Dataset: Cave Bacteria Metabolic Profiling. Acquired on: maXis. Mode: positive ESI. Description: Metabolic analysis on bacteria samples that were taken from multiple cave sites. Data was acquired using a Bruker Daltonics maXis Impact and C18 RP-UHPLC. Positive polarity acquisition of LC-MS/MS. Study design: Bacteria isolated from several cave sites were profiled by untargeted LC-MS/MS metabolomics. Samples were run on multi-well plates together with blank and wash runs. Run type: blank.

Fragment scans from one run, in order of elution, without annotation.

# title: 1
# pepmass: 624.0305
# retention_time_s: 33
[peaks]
622.0280 / 1.000 | 558.0144 / 0.055 | 540.0053 / 0.145 | 477.9872 / 0.058

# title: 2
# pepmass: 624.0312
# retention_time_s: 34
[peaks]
622.0283 / 1.000 | 558.0144 / 0.046 | 540.0049 / 0.118 | 477.9875 / 0.054

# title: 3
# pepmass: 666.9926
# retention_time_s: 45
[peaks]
624.0242 / 0.056 | 623.0341 / 0.123 | 622.1303 / 0.059 | 622.0233 / 1.000 | 542.1303 / 0.042 | 540.0168 / 0.103 |
535.6104 / 0.042 | 476.0019 / 0.054 | 418.7214 / 0.041 | 401.8681 / 0.041 | 351.9580 / 0.050 | 301.1320 / 0.041 |
291.2933 / 0.059 | 269.9497 / 0.041

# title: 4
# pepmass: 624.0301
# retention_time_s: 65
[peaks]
622.0285 / 1.000 | 558.0135 / 0.041 | 540.0041 / 0.106 | 477.9868 / 0.043

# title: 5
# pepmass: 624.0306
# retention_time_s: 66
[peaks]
622.0283 / 1.000 | 540.0038 / 0.118 | 477.9861 / 0.054

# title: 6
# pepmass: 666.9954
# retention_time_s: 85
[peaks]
623.0403 / 0.248 | 622.1763 / 0.076 | 622.0297 / 1.000 | 617.9987 / 0.085 | 602.0394 / 0.110 | 540.0056 / 0.085 |
524.8224 / 0.082 | 491.7716 / 0.086 | 385.2674 / 0.075 | 341.1215 / 0.080 | 297.1034 / 0.078 | 243.1853 / 0.081 |
185.0464 / 0.075 | 128.0647 / 0.083

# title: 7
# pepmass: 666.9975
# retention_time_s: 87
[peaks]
624.0439 / 0.135 | 623.0297 / 0.198 | 622.0276 / 1.000 | 539.9977 / 0.200 | 475.9937 / 0.104 | 387.6978 / 0.096 |
366.1713 / 0.089 | 356.2157 / 0.089 | 341.1837 / 0.107 | 323.8234 / 0.094 | 323.1799 / 0.095 | 245.1326 / 0.087 |
238.1036 / 0.086 | 225.1151 / 0.089

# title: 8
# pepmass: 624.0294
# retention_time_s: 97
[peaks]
622.0282 / 1.000 | 540.0049 / 0.107 | 477.9869 / 0.041

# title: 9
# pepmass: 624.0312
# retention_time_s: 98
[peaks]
622.0286 / 1.000 | 540.0042 / 0.108 | 477.9866 / 0.045

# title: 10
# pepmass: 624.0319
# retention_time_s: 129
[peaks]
622.0289 / 1.000 | 558.0136 / 0.047 | 540.0040 / 0.121 | 477.9869 / 0.050

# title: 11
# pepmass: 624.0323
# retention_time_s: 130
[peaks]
622.0284 / 1.000 | 558.0144 / 0.049 | 540.0042 / 0.131 | 477.9867 / 0.056

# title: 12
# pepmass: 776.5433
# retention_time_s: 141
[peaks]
605.5385 / 0.140 | 604.5347 / 0.484 | 603.5314 / 1.000 | 340.2893 / 0.063 | 339.2899 / 0.089 | 265.2513 / 0.194 |
247.2384 / 0.071 | 195.0021 / 0.068 | 165.1648 / 0.044 | 155.0072 / 0.050 | 121.1022 / 0.096 | 113.0932 / 0.059 |
111.1156 / 0.049 | 109.0980 / 0.120

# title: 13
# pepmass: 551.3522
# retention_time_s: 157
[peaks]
551.3544 / 1.000 | 548.3130 / 0.122 | 437.2046 / 0.081 | 327.2203 / 0.217 | 323.2466 / 0.164 | 321.2072 / 0.084 |
301.7811 / 0.081 | 301.1426 / 0.094 | 283.2217 / 0.099 | 277.1761 / 0.086 | 249.1518 / 0.086 | 205.1894 / 0.088 |
142.0616 / 0.095 | 97.0638 / 0.080

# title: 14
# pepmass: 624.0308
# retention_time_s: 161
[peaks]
622.0277 / 1.000 | 558.0148 / 0.040 | 540.0046 / 0.128 | 477.9886 / 0.052

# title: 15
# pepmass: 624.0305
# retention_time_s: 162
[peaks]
622.0287 / 1.000 | 558.0132 / 0.050 | 540.0046 / 0.136 | 477.9891 / 0.057

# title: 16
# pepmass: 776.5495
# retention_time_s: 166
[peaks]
605.5385 / 0.096 | 604.5341 / 0.447 | 603.5330 / 1.000 | 339.2873 / 0.217 | 265.2512 / 0.187 | 248.2477 / 0.056 |
247.2411 / 0.066 | 149.1313 / 0.067 | 135.1158 / 0.051 | 121.1014 / 0.063 | 113.0936 / 0.040 | 109.1006 / 0.086 |
107.0824 / 0.042 | 95.0855 / 0.070

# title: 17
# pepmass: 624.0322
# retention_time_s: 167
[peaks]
622.0281 / 1.000 | 558.0151 / 0.044 | 540.0040 / 0.128 | 477.9868 / 0.052 | 393.9688 / 0.042

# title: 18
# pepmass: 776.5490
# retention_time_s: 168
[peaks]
605.5372 / 0.181 | 604.5327 / 0.549 | 603.5313 / 1.000 | 339.2875 / 0.194 | 266.2531 / 0.063 | 265.2521 / 0.161 |
247.2402 / 0.052 | 195.0030 / 0.054 | 191.1800 / 0.051 | 149.1288 / 0.065 | 135.1174 / 0.055 | 111.1129 / 0.047 |
109.1001 / 0.098 | 95.0879 / 0.047

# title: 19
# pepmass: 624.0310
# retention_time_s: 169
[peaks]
622.0281 / 1.000 | 540.0040 / 0.116 | 477.9878 / 0.050

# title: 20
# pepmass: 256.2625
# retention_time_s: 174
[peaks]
256.2617 / 1.000 | 254.1853 / 0.095 | 208.2644 / 0.069 | 193.1505 / 0.073 | 186.1946 / 0.081 | 184.0823 / 0.115 |
158.1523 / 0.094 | 145.0950 / 0.083 | 122.0413 / 0.074 | 120.0795 / 0.147 | 116.1050 / 0.063 | 107.0901 / 0.065 |
97.1029 / 0.079 | 95.0866 / 0.069

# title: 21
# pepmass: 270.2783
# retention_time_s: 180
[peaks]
270.2773 / 1.000 | 258.1951 / 0.727 | 215.1415 / 0.370 | 188.1178 / 0.495 | 173.0951 / 0.234 | 160.0817 / 0.195 |
147.1185 / 0.195 | 147.0823 / 0.241 | 145.0997 / 0.586 | 135.0786 / 0.293 | 131.0838 / 0.245 | 119.0868 / 0.384 |
111.0772 / 0.255 | 105.0681 / 0.200

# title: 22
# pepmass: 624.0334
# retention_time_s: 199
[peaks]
622.0295 / 1.000 | 558.0153 / 0.050 | 540.0058 / 0.146 | 477.9878 / 0.063

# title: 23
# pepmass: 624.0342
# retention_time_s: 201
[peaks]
622.0291 / 1.000 | 558.0144 / 0.057 | 540.0045 / 0.146 | 477.9894 / 0.064 | 475.9933 / 0.055 | 393.9676 / 0.045

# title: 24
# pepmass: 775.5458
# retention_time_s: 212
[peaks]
772.5079 / 0.066 | 605.5447 / 0.111 | 604.5344 / 0.654 | 604.0748 / 0.064 | 603.6177 / 0.063 | 603.5333 / 1.000 |
578.5222 / 0.081 | 339.2929 / 0.225 | 266.2574 / 0.141 | 265.2541 / 0.122 | 247.2464 / 0.122 | 195.0022 / 0.332 |
111.1170 / 0.081 | 95.0858 / 0.097

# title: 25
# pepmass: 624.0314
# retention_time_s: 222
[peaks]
622.0281 / 1.000 | 558.0151 / 0.052 | 540.0060 / 0.145 | 477.9890 / 0.062

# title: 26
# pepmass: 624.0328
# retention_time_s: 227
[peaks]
622.0291 / 1.000 | 558.0164 / 0.043 | 540.0048 / 0.128 | 477.9867 / 0.058

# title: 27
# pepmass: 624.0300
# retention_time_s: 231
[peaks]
622.0287 / 1.000 | 558.0150 / 0.057 | 540.0054 / 0.154 | 477.9882 / 0.063 | 475.9923 / 0.043 | 393.9691 / 0.040

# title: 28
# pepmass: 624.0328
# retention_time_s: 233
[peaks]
622.0286 / 1.000 | 558.0148 / 0.049 | 540.0047 / 0.146 | 477.9877 / 0.067

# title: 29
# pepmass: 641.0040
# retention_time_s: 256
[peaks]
622.0281 / 0.251 | 602.0201 / 1.000 | 574.2452 / 0.182 | 541.3030 / 0.177 | 459.5061 / 0.182 | 444.1271 / 0.179 |
434.8181 / 0.187 | 395.8543 / 0.193 | 379.1434 / 0.211 | 357.8839 / 0.198 | 336.8654 / 0.179 | 318.9207 / 0.177 |
213.1257 / 0.179 | 168.0401 / 0.198

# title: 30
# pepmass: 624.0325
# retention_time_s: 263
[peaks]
622.0287 / 1.000 | 558.0142 / 0.043 | 540.0049 / 0.121 | 477.9873 / 0.055

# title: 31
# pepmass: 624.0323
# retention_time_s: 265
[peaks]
622.0292 / 1.000 | 558.0159 / 0.040 | 540.0035 / 0.113 | 477.9883 / 0.058

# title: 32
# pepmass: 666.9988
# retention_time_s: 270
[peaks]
624.0312 / 0.189 | 623.0402 / 0.197 | 622.0256 / 1.000 | 602.0128 / 0.111 | 540.0076 / 0.097 | 520.0024 / 0.112 |
518.8970 / 0.092 | 510.4912 / 0.091 | 496.5883 / 0.092 | 455.9781 / 0.108 | 423.3633 / 0.090 | 298.1779 / 0.098 |
227.9996 / 0.098 | 174.1237 / 0.088

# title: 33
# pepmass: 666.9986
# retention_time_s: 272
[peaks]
624.0089 / 0.085 | 623.0272 / 0.171 | 622.0265 / 1.000 | 602.0295 / 0.174 | 540.0020 / 0.209 | 523.3074 / 0.088 |
498.0111 / 0.108 | 479.0107 / 0.086 | 414.4334 / 0.081 | 390.2189 / 0.083 | 338.0630 / 0.082 | 266.0904 / 0.085 |
236.1174 / 0.085 | 116.0794 / 0.096

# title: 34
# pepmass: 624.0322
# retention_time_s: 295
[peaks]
622.0281 / 1.000 | 558.0155 / 0.046 | 540.0042 / 0.116 | 477.9879 / 0.052

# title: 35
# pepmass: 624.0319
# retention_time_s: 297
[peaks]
622.0287 / 1.000 | 540.0049 / 0.115 | 477.9868 / 0.052

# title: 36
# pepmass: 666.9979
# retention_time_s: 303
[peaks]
624.0327 / 0.108 | 623.0195 / 0.065 | 622.1339 / 0.083 | 622.0270 / 1.000 | 602.0110 / 0.093 | 539.9994 / 0.091 |
477.9752 / 0.109 | 415.9563 / 0.067 | 413.9803 / 0.086 | 372.9489 / 0.057 | 265.1121 / 0.069 | 248.9851 / 0.080 |
213.8493 / 0.063 | 186.9658 / 0.072

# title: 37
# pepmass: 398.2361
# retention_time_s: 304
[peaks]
373.9564 / 0.153 | 316.9778 / 0.162 | 295.9824 / 0.165 | 291.9355 / 0.152 | 290.9276 / 0.148 | 288.9288 / 0.168 |
269.9408 / 0.132 | 247.9324 / 0.238 | 229.9214 / 0.139 | 185.9437 / 0.138 | 133.9703 / 0.475 | 116.9597 / 0.162 |
115.9591 / 1.000 | 113.9642 / 0.196

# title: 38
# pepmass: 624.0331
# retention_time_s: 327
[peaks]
622.0276 / 1.000 | 558.0139 / 0.050 | 540.0041 / 0.122 | 477.9870 / 0.049 | 475.9929 / 0.041

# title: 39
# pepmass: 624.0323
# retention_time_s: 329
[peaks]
622.0280 / 1.000 | 558.0143 / 0.042 | 540.0042 / 0.108 | 477.9870 / 0.047

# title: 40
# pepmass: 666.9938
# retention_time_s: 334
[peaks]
644.2942 / 0.127 | 623.0294 / 0.209 | 622.0232 / 1.000 | 580.5546 / 0.117 | 549.0905 / 0.111 | 540.0199 / 0.174 |
532.2623 / 0.144 | 510.2531 / 0.113 | 456.2818 / 0.117 | 393.9739 / 0.127 | 320.8083 / 0.134 | 301.8674 / 0.113 |
276.1742 / 0.122 | 179.0764 / 0.132

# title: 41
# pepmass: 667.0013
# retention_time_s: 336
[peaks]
623.0274 / 0.348 | 622.0286 / 1.000 | 621.3487 / 0.131 | 560.2320 / 0.157 | 539.9976 / 0.156 | 500.5872 / 0.148 |
389.7164 / 0.139 | 371.0128 / 0.137 | 357.2259 / 0.143 | 349.1645 / 0.156 | 296.9660 / 0.126 | 226.1574 / 0.183 |
181.0154 / 0.124 | 154.0780 / 0.122

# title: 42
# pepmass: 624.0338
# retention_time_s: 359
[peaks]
622.0291 / 1.000 | 558.0148 / 0.050 | 540.0050 / 0.142 | 477.9879 / 0.058

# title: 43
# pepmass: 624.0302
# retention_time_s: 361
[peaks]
622.0283 / 1.000 | 558.0131 / 0.044 | 540.0044 / 0.127 | 477.9880 / 0.053

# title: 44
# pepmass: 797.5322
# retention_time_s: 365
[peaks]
797.5209 / 0.169 | 761.4697 / 0.130 | 731.9423 / 0.152 | 730.9337 / 0.113 | 603.5190 / 0.154 | 596.3708 / 0.113 |
456.9535 / 0.109 | 451.0030 / 0.126 | 325.1561 / 0.108 | 236.8329 / 0.108 | 225.2290 / 0.148 | 195.0036 / 1.000 |
180.9996 / 0.128 | 115.9639 / 0.119

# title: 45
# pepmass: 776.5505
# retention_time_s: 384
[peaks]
605.5359 / 0.216 | 604.6251 / 0.065 | 604.5358 / 0.536 | 603.5312 / 1.000 | 340.2942 / 0.107 | 339.2868 / 0.107 |
321.2697 / 0.065 | 299.2504 / 0.066 | 266.2520 / 0.054 | 265.2514 / 0.326 | 247.2394 / 0.081 | 195.0014 / 0.057 |
149.1325 / 0.092 | 95.0837 / 0.067

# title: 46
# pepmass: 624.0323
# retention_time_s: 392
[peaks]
622.0289 / 1.000 | 558.0148 / 0.047 | 540.0037 / 0.142 | 477.9868 / 0.059

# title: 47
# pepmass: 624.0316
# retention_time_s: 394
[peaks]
622.0289 / 1.000 | 558.0155 / 0.047 | 540.0051 / 0.148 | 477.9877 / 0.062 | 393.9674 / 0.041

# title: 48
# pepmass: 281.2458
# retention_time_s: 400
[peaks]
226.2172 / 0.092 | 221.1367 / 0.095 | 213.1146 / 0.087 | 210.2457 / 0.087 | 209.1002 / 0.081 | 194.1907 / 0.073 |
190.8755 / 0.099 | 161.1372 / 0.078 | 159.1174 / 0.078 | 150.0261 / 0.160 | 149.0238 / 1.000 | 143.0822 / 0.076 |
135.1167 / 0.105 | 109.0657 / 0.074

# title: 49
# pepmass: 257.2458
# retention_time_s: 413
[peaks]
212.2417 / 0.500 | 179.1400 / 0.508 | 171.1122 / 0.515 | 158.1470 / 0.469 | 146.1031 / 0.562 | 145.1053 / 0.804 |
142.0744 / 0.539 | 134.0720 / 0.477 | 130.1243 / 1.000 | 122.0982 / 0.477 | 121.0965 / 0.461 | 116.1092 / 0.570 |
102.0901 / 0.765 | 93.0713 / 0.477

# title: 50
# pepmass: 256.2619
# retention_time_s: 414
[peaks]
256.2619 / 1.000 | 240.0983 / 0.100 | 196.1231 / 0.131 | 184.1954 / 0.094 | 172.0913 / 0.095 | 167.0723 / 0.103 |
154.0605 / 0.098 | 153.0654 / 0.140 | 145.1030 / 0.106 | 141.9524 / 0.095 | 136.1213 / 0.091 | 121.1053 / 0.097 |
120.0737 / 0.112 | 102.0871 / 0.110

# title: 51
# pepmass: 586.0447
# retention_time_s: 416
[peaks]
586.0443 / 0.632 | 558.0111 / 1.000 | 455.9772 / 0.184 | 414.9469 / 0.126 | 391.9794 / 0.113 | 373.0366 / 0.113 |
327.2770 / 0.113 | 327.2312 / 0.180 | 312.3376 / 0.113 | 301.1354 / 0.330 | 289.2206 / 0.120 | 287.2379 / 0.118 |
232.9147 / 0.124 | 224.1349 / 0.124

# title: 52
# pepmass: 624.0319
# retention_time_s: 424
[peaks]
622.0284 / 1.000 | 558.0143 / 0.046 | 540.0037 / 0.123 | 477.9885 / 0.048

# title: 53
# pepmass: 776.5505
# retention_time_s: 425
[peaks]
605.5372 / 0.072 | 604.5353 / 0.429 | 603.5316 / 1.000 | 339.2854 / 0.137 | 265.2522 / 0.178 | 247.2421 / 0.071 |
195.9996 / 0.044 | 194.9999 / 0.070 | 177.1629 / 0.052 | 135.1158 / 0.054 | 109.1006 / 0.079 | 95.0854 / 0.049

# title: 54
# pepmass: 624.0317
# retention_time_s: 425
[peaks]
622.0281 / 1.000 | 540.0038 / 0.112 | 477.9873 / 0.048

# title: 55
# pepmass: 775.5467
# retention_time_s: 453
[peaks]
772.5309 / 0.124 | 771.5121 / 0.093 | 605.5351 / 0.258 | 604.5363 / 0.339 | 603.5309 / 1.000 | 578.5255 / 0.112 |
339.2870 / 0.223 | 266.2491 / 0.095 | 265.2495 / 0.240 | 247.2393 / 0.097 | 196.0061 / 0.089 | 195.0478 / 0.088 |
194.9998 / 0.426 | 149.1304 / 0.104

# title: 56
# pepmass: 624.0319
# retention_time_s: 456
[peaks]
622.0293 / 1.000 | 558.0157 / 0.069 | 540.0059 / 0.169 | 477.9878 / 0.077 | 475.9940 / 0.044 | 393.9695 / 0.044

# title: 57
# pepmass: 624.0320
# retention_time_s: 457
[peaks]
622.0287 / 1.000 | 558.0167 / 0.058 | 540.0053 / 0.179 | 477.9883 / 0.067 | 455.9861 / 0.050

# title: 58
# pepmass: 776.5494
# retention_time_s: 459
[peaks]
606.5139 / 0.069 | 605.5416 / 0.171 | 604.5371 / 0.466 | 603.5302 / 1.000 | 552.5065 / 0.062 | 340.2791 / 0.105 |
266.2500 / 0.095 | 265.3004 / 0.064 | 265.2478 / 0.075 | 247.2496 / 0.103 | 207.2021 / 0.065 | 205.1998 / 0.077 |
194.9983 / 0.083 | 135.1137 / 0.092

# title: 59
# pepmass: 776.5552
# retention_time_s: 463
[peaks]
773.5198 / 0.146 | 657.4605 / 0.108 | 605.5363 / 0.109 | 605.4783 / 0.111 | 604.5334 / 0.378 | 603.5353 / 1.000 |
587.3669 / 0.114 | 339.2908 / 0.156 | 328.2210 / 0.116 | 299.2634 / 0.188 | 265.2477 / 0.192 | 195.0007 / 0.302 |
149.1418 / 0.113 | 97.0991 / 0.119

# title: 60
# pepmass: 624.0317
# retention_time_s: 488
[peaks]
622.0283 / 1.000 | 558.0153 / 0.043 | 540.0056 / 0.127 | 477.9887 / 0.055

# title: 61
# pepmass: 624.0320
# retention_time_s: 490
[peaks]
622.0289 / 1.000 | 558.0159 / 0.046 | 540.0048 / 0.118 | 477.9883 / 0.048

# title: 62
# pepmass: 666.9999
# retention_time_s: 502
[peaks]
624.0543 / 0.099 | 623.0302 / 0.258 | 622.0253 / 1.000 | 602.0222 / 0.166 | 540.0106 / 0.258 | 538.8681 / 0.124 |
420.0895 / 0.113 | 413.9642 / 0.121 | 394.6568 / 0.125 | 394.2028 / 0.097 | 359.2086 / 0.099 | 318.8708 / 0.099 |
311.0046 / 0.115 | 157.1253 / 0.099

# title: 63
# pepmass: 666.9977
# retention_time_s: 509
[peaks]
624.0395 / 0.092 | 623.0277 / 0.175 | 622.0258 / 1.000 | 602.0248 / 0.110 | 570.9774 / 0.076 | 540.0165 / 0.138 |
537.2959 / 0.084 | 497.9521 / 0.077 | 477.9875 / 0.080 | 477.1072 / 0.075 | 476.0051 / 0.089 | 473.8391 / 0.086 |
315.1195 / 0.080 | 300.9736 / 0.077

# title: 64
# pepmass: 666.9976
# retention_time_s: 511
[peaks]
623.0280 / 0.118 | 622.0258 / 1.000 | 612.8412 / 0.083 | 557.7274 / 0.094 | 428.2527 / 0.084 | 408.4462 / 0.095 |
399.1595 / 0.104 | 311.9378 / 0.083 | 309.1216 / 0.091 | 254.0987 / 0.100 | 252.9403 / 0.084 | 237.1112 / 0.084 |
205.1069 / 0.081 | 184.1229 / 0.092

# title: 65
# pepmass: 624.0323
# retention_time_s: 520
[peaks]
622.0286 / 1.000 | 540.0051 / 0.115 | 477.9875 / 0.054

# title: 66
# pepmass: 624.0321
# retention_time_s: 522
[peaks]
622.0291 / 1.000 | 540.0054 / 0.105 | 477.9876 / 0.043

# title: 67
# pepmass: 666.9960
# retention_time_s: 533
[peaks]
623.0283 / 0.172 | 622.0270 / 1.000 | 602.0220 / 0.081 | 557.9934 / 0.078 | 547.2147 / 0.072 | 540.0114 / 0.129 |
478.0129 / 0.070 | 477.9812 / 0.069 | 467.1815 / 0.071 | 428.1412 / 0.080 | 395.9765 / 0.090 | 357.2144 / 0.066 |
226.1483 / 0.077 | 129.1061 / 0.073

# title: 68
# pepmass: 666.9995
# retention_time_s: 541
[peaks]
623.0240 / 0.151 | 622.0231 / 1.000 | 603.7663 / 0.048 | 602.0145 / 0.096 | 558.0200 / 0.108 | 540.0004 / 0.052 |
539.7173 / 0.046 | 505.1427 / 0.044 | 478.0363 / 0.044 | 477.9913 / 0.061 | 385.1037 / 0.042 | 343.1695 / 0.042 |
331.2052 / 0.044 | 248.9098 / 0.044

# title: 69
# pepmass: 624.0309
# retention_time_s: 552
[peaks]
622.0285 / 1.000 | 558.0149 / 0.050 | 540.0045 / 0.131 | 477.9869 / 0.052

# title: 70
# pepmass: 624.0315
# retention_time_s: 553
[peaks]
622.0291 / 1.000 | 540.0051 / 0.126 | 477.9874 / 0.052

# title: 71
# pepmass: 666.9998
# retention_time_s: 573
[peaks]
624.0304 / 0.136 | 623.0270 / 0.307 | 622.0250 / 1.000 | 619.7048 / 0.112 | 612.7572 / 0.120 | 554.9328 / 0.110 |
540.0012 / 0.124 | 492.2655 / 0.119 | 455.1539 / 0.124 | 359.2515 / 0.113 | 229.0181 / 0.124 | 213.1377 / 0.108 |
164.9289 / 0.119 | 104.0613 / 0.122

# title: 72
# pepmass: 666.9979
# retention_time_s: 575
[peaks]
629.2766 / 0.103 | 623.0384 / 0.228 | 622.0226 / 1.000 | 540.0051 / 0.113 | 477.9727 / 0.250 | 472.1960 / 0.118 |
399.0559 / 0.107 | 359.1858 / 0.108 | 300.9044 / 0.108 | 300.0465 / 0.105 | 287.9444 / 0.113 | 169.1030 / 0.103 |
156.1003 / 0.107 | 133.0636 / 0.105

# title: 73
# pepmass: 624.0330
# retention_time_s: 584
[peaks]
622.0288 / 1.000 | 558.0151 / 0.045 | 540.0043 / 0.137 | 477.9880 / 0.048

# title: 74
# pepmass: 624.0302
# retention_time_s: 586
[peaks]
622.0287 / 1.000 | 558.0161 / 0.050 | 540.0038 / 0.121 | 477.9878 / 0.062

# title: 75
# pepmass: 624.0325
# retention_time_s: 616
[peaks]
622.0289 / 1.000 | 558.0126 / 0.040 | 540.0046 / 0.129 | 477.9879 / 0.059 | 393.9691 / 0.045

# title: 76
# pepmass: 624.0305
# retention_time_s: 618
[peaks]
622.0289 / 1.000 | 540.0046 / 0.138 | 477.9884 / 0.065

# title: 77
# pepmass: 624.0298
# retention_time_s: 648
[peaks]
622.0284 / 1.000 | 558.0131 / 0.041 | 540.0042 / 0.112 | 477.9872 / 0.044

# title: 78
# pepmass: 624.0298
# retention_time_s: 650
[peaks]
622.0283 / 1.000 | 558.0135 / 0.042 | 540.0043 / 0.112 | 477.9875 / 0.051

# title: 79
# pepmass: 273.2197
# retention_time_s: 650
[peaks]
273.2173 / 1.000 | 229.1580 / 0.201 | 204.1455 / 0.186 | 203.1431 / 0.816 | 189.1634 / 0.204 | 189.1294 / 0.211 |
183.1134 / 0.230 | 177.1615 / 0.199 | 177.1261 / 0.181 | 173.1347 / 0.181 | 161.1291 / 0.184 | 143.0833 / 0.247 |
109.1010 / 0.179 | 107.0845 / 0.169

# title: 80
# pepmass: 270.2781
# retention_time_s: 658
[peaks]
270.2776 / 1.000 | 258.2886 / 0.363 | 258.1980 / 0.841 | 201.1587 / 0.487 | 188.1176 / 0.549 | 186.0997 / 0.341 |
161.0933 / 0.540 | 159.1161 / 0.381 | 147.1109 / 0.451 | 145.1016 / 0.540 | 137.0969 / 0.394 | 133.0998 / 0.465 |
121.1037 / 0.575 | 118.0839 / 0.358

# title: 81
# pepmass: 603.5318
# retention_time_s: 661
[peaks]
603.5258 / 1.000 | 601.4547 / 0.298 | 332.2513 / 0.160 | 327.2314 / 0.367 | 319.2152 / 0.140 | 266.2553 / 0.218 |
248.2987 / 0.158 | 247.2505 / 0.285 | 177.1750 / 0.134 | 165.1629 / 0.147 | 155.1457 / 0.140 | 121.1011 / 0.367 |
109.1015 / 0.173 | 97.1013 / 0.292

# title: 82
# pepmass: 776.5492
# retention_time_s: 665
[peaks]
605.5381 / 0.128 | 604.5359 / 0.451 | 603.5312 / 1.000 | 340.2878 / 0.053 | 339.2898 / 0.184 | 266.2546 / 0.059 |
265.2518 / 0.258 | 247.2369 / 0.088 | 195.0043 / 0.069 | 149.1314 / 0.045 | 135.1183 / 0.053 | 109.1002 / 0.070 |
97.0960 / 0.048 | 95.0838 / 0.047

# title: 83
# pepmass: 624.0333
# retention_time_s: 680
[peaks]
622.0292 / 1.000 | 558.0166 / 0.062 | 540.0042 / 0.165 | 477.9898 / 0.070 | 393.9694 / 0.046

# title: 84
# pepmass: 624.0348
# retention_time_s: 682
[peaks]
622.0287 / 1.000 | 558.0164 / 0.071 | 540.0044 / 0.178 | 477.9897 / 0.074 | 475.9921 / 0.051 | 393.9681 / 0.050

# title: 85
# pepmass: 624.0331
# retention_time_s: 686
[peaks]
622.0288 / 1.000 | 558.0168 / 0.058 | 540.0047 / 0.154 | 477.9893 / 0.063 | 475.9909 / 0.042

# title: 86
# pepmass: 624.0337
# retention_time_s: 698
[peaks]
622.0292 / 1.000 | 558.0153 / 0.058 | 540.0051 / 0.181 | 477.9896 / 0.091 | 475.9942 / 0.058 | 455.9848 / 0.046 |
393.9689 / 0.043

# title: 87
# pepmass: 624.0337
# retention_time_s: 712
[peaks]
622.0284 / 1.000 | 558.0164 / 0.054 | 540.0036 / 0.183 | 477.9879 / 0.070 | 475.9915 / 0.048 | 455.9852 / 0.043

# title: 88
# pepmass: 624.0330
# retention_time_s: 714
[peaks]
622.0284 / 1.000 | 558.0159 / 0.060 | 540.0062 / 0.191 | 477.9862 / 0.075 | 475.9913 / 0.052 | 455.9866 / 0.050 |
393.9704 / 0.049

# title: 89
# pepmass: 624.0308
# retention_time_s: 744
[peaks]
622.0283 / 1.000 | 558.0159 / 0.052 | 540.0052 / 0.122 | 477.9884 / 0.062

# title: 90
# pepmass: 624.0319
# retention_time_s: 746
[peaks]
622.0287 / 1.000 | 558.0120 / 0.043 | 540.0047 / 0.127 | 477.9873 / 0.049

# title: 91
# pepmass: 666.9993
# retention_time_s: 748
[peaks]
623.0269 / 0.333 | 622.0240 / 1.000 | 603.0144 / 0.149 | 602.0350 / 0.108 | 558.0310 / 0.125 | 540.0021 / 0.133 |
499.1917 / 0.114 | 430.1838 / 0.106 | 424.5174 / 0.109 | 381.0266 / 0.102 | 348.6743 / 0.122 | 289.9414 / 0.117 |
231.1438 / 0.100 | 217.1085 / 0.121
